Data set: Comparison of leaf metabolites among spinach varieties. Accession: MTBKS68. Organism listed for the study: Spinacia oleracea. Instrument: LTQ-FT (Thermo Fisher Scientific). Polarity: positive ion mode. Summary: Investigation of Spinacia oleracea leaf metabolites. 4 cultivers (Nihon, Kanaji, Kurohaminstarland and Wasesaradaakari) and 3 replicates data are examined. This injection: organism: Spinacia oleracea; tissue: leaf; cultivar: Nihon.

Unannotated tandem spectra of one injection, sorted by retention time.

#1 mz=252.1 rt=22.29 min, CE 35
Masse 206.1 Int. 100
Masse 234.0 Int. 98

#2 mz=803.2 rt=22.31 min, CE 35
Masse 309.1 Int. 37
Masse 318.2 Int. 24
Masse 333.2 Int. 100
Masse 375.3 Int. 5
Masse 495.2 Int. 28
Masse 672.9 Int. 13
Masse 729.5 Int. 7
Masse 737.2 Int. 9
Masse 785.2 Int. 6
Masse 787.3 Int. 10

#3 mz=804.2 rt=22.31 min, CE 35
Masse 309.1 Int. 37
Masse 318.1 Int. 17
Masse 333.1 Int. 100
Masse 334.1 Int. 14
Masse 495.1 Int. 18
Masse 496.2 Int. 9
Masse 673.2 Int. 6
Masse 764.5 Int. 6
Masse 786.3 Int. 6
Masse 787.4 Int. 8

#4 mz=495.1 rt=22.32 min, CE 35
Masse 333.0 Int. 100
Masse 451.2 Int. 1

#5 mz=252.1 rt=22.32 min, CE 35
Masse 206.1 Int. 100
Masse 234.0 Int. 93

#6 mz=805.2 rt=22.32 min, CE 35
Masse 333.2 Int. 69
Masse 334.5 Int. 49
Masse 335.2 Int. 52
Masse 378.3 Int. 50
Masse 442.3 Int. 56
Masse 507.4 Int. 91
Masse 742.4 Int. 45
Masse 757.1 Int. 44
Masse 786.6 Int. 40
Masse 787.4 Int. 100

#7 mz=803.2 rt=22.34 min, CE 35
Masse 309.2 Int. 38
Masse 317.3 Int. 5
Masse 318.1 Int. 20
Masse 333.1 Int. 100
Masse 375.0 Int. 4
Masse 477.2 Int. 5
Masse 495.1 Int. 18
Masse 496.2 Int. 5
Masse 729.3 Int. 3
Masse 785.2 Int. 4

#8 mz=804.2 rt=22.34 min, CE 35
Masse 309.0 Int. 39
Masse 318.3 Int. 16
Masse 333.1 Int. 100
Masse 334.0 Int. 23
Masse 495.1 Int. 12
Masse 496.1 Int. 15
Masse 497.1 Int. 7
Masse 672.9 Int. 9
Masse 729.5 Int. 19
Masse 786.2 Int. 14

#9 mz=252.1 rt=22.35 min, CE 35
Masse 206.1 Int. 100
Masse 233.9 Int. 95

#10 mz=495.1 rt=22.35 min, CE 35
Masse 333.1 Int. 100
Masse 451.1 Int. 5

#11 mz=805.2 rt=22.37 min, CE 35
Masse 309.3 Int. 43
Masse 333.1 Int. 100
Masse 335.2 Int. 48
Masse 339.1 Int. 82
Masse 496.0 Int. 52
Masse 680.0 Int. 33
Masse 717.2 Int. 40
Masse 761.0 Int. 46
Masse 773.3 Int. 63
Masse 787.2 Int. 47

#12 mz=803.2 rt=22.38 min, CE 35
Masse 291.2 Int. 3
Masse 309.1 Int. 26
Masse 317.0 Int. 3
Masse 318.2 Int. 18
Masse 333.1 Int. 100
Masse 375.2 Int. 4
Masse 495.0 Int. 12
Masse 496.2 Int. 3
Masse 641.1 Int. 2
Masse 784.8 Int. 4

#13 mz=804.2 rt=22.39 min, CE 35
Masse 309.2 Int. 37
Masse 310.1 Int. 12
Masse 318.1 Int. 20
Masse 333.0 Int. 100
Masse 334.1 Int. 32
Masse 375.0 Int. 5
Masse 495.1 Int. 12
Masse 496.0 Int. 15
Masse 729.6 Int. 17
Masse 775.7 Int. 5

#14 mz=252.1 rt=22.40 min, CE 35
Masse 206.2 Int. 97
Masse 234.0 Int. 100

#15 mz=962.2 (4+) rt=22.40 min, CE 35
Masse 934.4 Int. 76
Masse 937.6 Int. 86
Masse 944.7 Int. 80
Masse 1189.9 Int. 74
Masse 1204.9 Int. 79
Masse 1216.3 Int. 65
Masse 1228.5 Int. 78
Masse 1234.1 Int. 91
Masse 1239.5 Int. 70
Masse 1245.1 Int. 100

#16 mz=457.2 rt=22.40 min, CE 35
Masse 131.2 Int. 4
Masse 133.3 Int. 26
Masse 145.3 Int. 4
Masse 158.3 Int. 4
Masse 173.2 Int. 100
Masse 191.1 Int. 58
Masse 209.2 Int. 33
Masse 381.1 Int. 5
Masse 421.2 Int. 7
Masse 439.1 Int. 46

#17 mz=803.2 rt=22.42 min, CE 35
Masse 309.1 Int. 23
Masse 317.0 Int. 3
Masse 318.1 Int. 16
Masse 333.1 Int. 100
Masse 375.2 Int. 4
Masse 495.1 Int. 12
Masse 496.2 Int. 3
Masse 729.4 Int. 4
Masse 785.1 Int. 3
Masse 788.8 Int. 2

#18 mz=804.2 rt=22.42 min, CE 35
Masse 309.1 Int. 25
Masse 310.0 Int. 7
Masse 318.1 Int. 14
Masse 319.2 Int. 7
Masse 333.0 Int. 100
Masse 334.2 Int. 29
Masse 495.1 Int. 13
Masse 496.1 Int. 10
Masse 641.6 Int. 8
Masse 729.7 Int. 16

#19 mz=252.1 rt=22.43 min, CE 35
Masse 206.2 Int. 100
Masse 234.0 Int. 89

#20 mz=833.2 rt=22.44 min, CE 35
Masse 333.1 Int. 100
Masse 339.0 Int. 58
Masse 375.1 Int. 24
Masse 390.1 Int. 10
Masse 495.1 Int. 24
Masse 671.2 Int. 12
Masse 695.2 Int. 11
Masse 814.6 Int. 23
Masse 815.3 Int. 14
Masse 816.9 Int. 10

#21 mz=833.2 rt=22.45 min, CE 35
Masse 318.1 Int. 18
Masse 321.2 Int. 21
Masse 333.0 Int. 100
Masse 339.1 Int. 81
Masse 375.0 Int. 37
Masse 477.0 Int. 18
Masse 495.1 Int. 41
Masse 677.2 Int. 11
Masse 789.6 Int. 10
Masse 814.6 Int. 48

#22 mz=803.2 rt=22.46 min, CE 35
Masse 291.2 Int. 3
Masse 308.2 Int. 3
Masse 309.2 Int. 28
Masse 317.4 Int. 4
Masse 318.1 Int. 16
Masse 333.1 Int. 100
Masse 495.1 Int. 13
Masse 640.9 Int. 6
Masse 737.2 Int. 6
Masse 753.0 Int. 3

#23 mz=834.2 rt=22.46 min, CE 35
Masse 333.0 Int. 81
Masse 334.1 Int. 100
Masse 339.4 Int. 28
Masse 376.2 Int. 47
Masse 695.7 Int. 54
Masse 738.3 Int. 30
Masse 752.2 Int. 58
Masse 793.3 Int. 35
Masse 802.3 Int. 99
Masse 811.6 Int. 28

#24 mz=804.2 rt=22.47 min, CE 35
Masse 309.2 Int. 31
Masse 310.2 Int. 21
Masse 318.2 Int. 34
Masse 333.2 Int. 100
Masse 334.1 Int. 46
Masse 496.3 Int. 21
Masse 673.0 Int. 37
Masse 729.9 Int. 24
Masse 780.9 Int. 30
Masse 786.1 Int. 32

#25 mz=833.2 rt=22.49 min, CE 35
Masse 333.0 Int. 100
Masse 338.9 Int. 50
Masse 494.7 Int. 36
Masse 495.3 Int. 35
Masse 666.2 Int. 30
Masse 677.4 Int. 86
Masse 725.9 Int. 66
Masse 814.3 Int. 36
Masse 815.2 Int. 56
Masse 818.7 Int. 30

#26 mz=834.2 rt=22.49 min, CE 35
Masse 333.0 Int. 100
Masse 334.1 Int. 20
Masse 339.1 Int. 52
Masse 340.1 Int. 17
Masse 375.1 Int. 15
Masse 495.2 Int. 19
Masse 496.0 Int. 14
Masse 695.8 Int. 10
Masse 752.4 Int. 15
Masse 802.4 Int. 13

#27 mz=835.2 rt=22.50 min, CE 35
Masse 334.3 Int. 89
Masse 495.3 Int. 43
Masse 514.2 Int. 33
Masse 753.3 Int. 100
Masse 794.9 Int. 81
Masse 795.6 Int. 49
Masse 802.9 Int. 67
Masse 808.9 Int. 35
Masse 817.5 Int. 61
Masse 824.7 Int. 42

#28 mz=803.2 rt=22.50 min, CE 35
Masse 309.0 Int. 30
Masse 318.0 Int. 11
Masse 333.1 Int. 65
Masse 495.1 Int. 23
Masse 496.2 Int. 26
Masse 672.8 Int. 8
Masse 680.4 Int. 9
Masse 729.2 Int. 18
Masse 736.7 Int. 12
Masse 785.3 Int. 100

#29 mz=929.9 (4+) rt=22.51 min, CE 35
Masse 876.7 Int. 89
Masse 894.2 Int. 88
Masse 897.9 Int. 79
Masse 901.6 Int. 70
Masse 902.3 Int. 56
Masse 905.8 Int. 100
Masse 914.7 Int. 93
Masse 1116.3 Int. 56
Masse 1191.7 Int. 57
Masse 1202.7 Int. 68

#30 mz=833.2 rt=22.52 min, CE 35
Masse 333.2 Int. 76
Masse 339.0 Int. 33
Masse 375.3 Int. 29
Masse 399.2 Int. 29
Masse 447.3 Int. 30
Masse 477.3 Int. 44
Masse 495.3 Int. 62
Masse 667.0 Int. 100
Masse 758.7 Int. 38
Masse 815.4 Int. 29
